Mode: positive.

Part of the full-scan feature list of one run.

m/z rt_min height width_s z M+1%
117.936 17.94 3.4e1 13 - -
247.943 17.94 5.8e1 12 - -
371.798 17.94 4.8e1 7 - -
304.891 17.95 1.0e2 10 - -
254.860 17.97 8.8e1 14 - -
156.971 17.97 7.7e1 7 - -
143.966 17.97 5.9e1 9 - -
180.991 17.97 4.1e1 5 - -
279.861 17.97 3.5e1 6 - -
263.869 17.98 6.0e1 10 - -
200.995 17.98 4.9e1 7 - -
408.788 17.99 1.2e2 14 - -
190.979 18.01 3.4e1 6 - -
481.727 18.02 3.6e1 7 - -
371.794 18.02 3.4e1 5 - -
259.889 18.04 9.4e1 15 - -
288.889 18.05 6.2e1 8 - -
300.897 18.05 5.1e1 4 - -
112.957 18.06 3.7e1 4 - -
156.967 18.08 4.9e1 3 - -
300.894 18.08 3.8e1 3 - -
305.893 18.08 3.4e1 8 - -
260.881 18.09 3.5e1 9 - -
126.965 18.10 3.5e1 7 - -
263.866 18.12 4.3e1 12 - -
184.983 18.12 4.2e1 3 1 22
156.968 18.18 3.3e1 6 - -
363.794 18.19 5.3e1 3 - -
408.787 18.24 4.3e1 14 - -
182.978 18.32 7.8e1 8 - -
182.983 18.37 6.5e1 4 - -
117.935 18.38 3.6e1 5 - -
186.956 18.45 5.1e1 7 - -
117.934 18.50 4.9e1 4 - -
145.933 18.50 4.3e1 11 - -
142.961 18.54 4.2e1 5 - -
158.004 18.54 3.7e1 7 - -
258.887 18.59 4.7e1 4 - -
146.937 18.64 4.4e1 5 - -
145.929 18.64 4.0e1 4 - -
186.960 18.68 4.5e1 14 - -
146.939 18.70 5.0e1 30 - -
139.965 18.70 4.1e1 25 - -
158.002 18.71 3.6e1 5 - -
142.960 18.79 3.3e1 9 - -
128.953 18.81 5.4e1 6 - -
186.958 18.91 3.3e1 14 - -
186.957 19.03 3.4e1 3 - -
146.941 19.24 3.8e1 4 - -
107.952 19.24 3.8e1 44 - -
146.938 19.26 4.9e1 23 - -
143.963 19.29 4.0e1 5 - -
163.940 19.29 3.2e1 12 - -
117.938 19.31 6.0e1 9 - -
128.951 19.33 5.5e1 23 - -
146.937 19.36 4.1e1 6 - -
145.929 19.41 4.4e1 5 - -
146.940 19.45 3.7e1 3 - -
